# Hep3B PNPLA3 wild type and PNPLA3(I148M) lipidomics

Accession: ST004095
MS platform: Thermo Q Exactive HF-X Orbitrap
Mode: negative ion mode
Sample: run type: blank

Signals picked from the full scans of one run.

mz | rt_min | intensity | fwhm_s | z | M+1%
364.8801 | 21.87 | 3.1e4 | 12 | - | -
693.6513 | 21.87 | 2.8e4 | 7 | - | -
229.0900 | 21.87 | 2.6e4 | 23 | - | -
728.6034 | 21.88 | 6.3e4 | 195 | - | -
713.5381 | 21.88 | 3.4e4 | 22 | - | -
566.9016 | 21.88 | 3.0e4 | 8 | - | -
621.4756 | 21.90 | 5.4e4 | 7 | - | -
248.9364 | 21.90 | 3.1e4 | 8 | - | -
226.9847 | 21.90 | 2.9e4 | 14 | - | -
241.1080 | 21.90 | 2.1e4 | 9 | - | -
215.0921 | 21.90 | 2.1e4 | 8 | - | -
693.7058 | 21.91 | 3.4e4 | 10 | - | -
271.2280 | 21.91 | 3.1e4 | 20 | - | -
506.9818 | 21.91 | 3.0e4 | 15 | - | -
759.7606 | 21.91 | 2.9e4 | 22 | - | -
661.6876 | 21.91 | 2.9e4 | 7 | - | -
539.4674 | 21.91 | 2.9e4 | 6 | - | -
638.5934 | 21.93 | 4.5e4 | 21 | - | -
557.5032 | 21.93 | 4.3e4 | 49 | - | -
653.6091 | 21.93 | 4.1e4 | 20 | - | -
768.7543 | 21.93 | 3.8e4 | 29 | - | -
546.9263 | 21.93 | 3.4e4 | 35 | - | -
479.4471 | 21.93 | 3.3e4 | 19 | - | -
248.9797 | 21.93 | 3.2e4 | 21 | - | -
503.8821 | 21.93 | 2.8e4 | 15 | - | -
623.5993 | 21.95 | 3.9e4 | 9 | - | -
689.7181 | 21.95 | 3.7e4 | 16 | - | -
593.4440 | 21.95 | 2.9e4 | 4 | - | -
659.4532 | 21.95 | 2.8e4 | 10 | - | -
272.0195 | 21.95 | 2.1e4 | 8 | - | -
651.6300 | 21.96 | 4.0e4 | 12 | - | -
629.4432 | 21.96 | 3.9e4 | 67 | - | -
243.1602 | 21.96 | 3.9e4 | 87 | - | -
274.0878 | 21.96 | 3.8e4 | 8 | - | -
484.4453 | 21.96 | 3.6e4 | 25 | - | -
598.5492 | 21.96 | 3.4e4 | 11 | - | -
1154.0341 | 21.96 | 3.1e4 | 10 | - | -
257.1761 | 21.96 | 2.7e4 | 20 | - | -
294.1794 | 21.98 | 6.0e4 | 16 | - | -
585.5344 | 21.98 | 4.4e4 | 88 | - | -
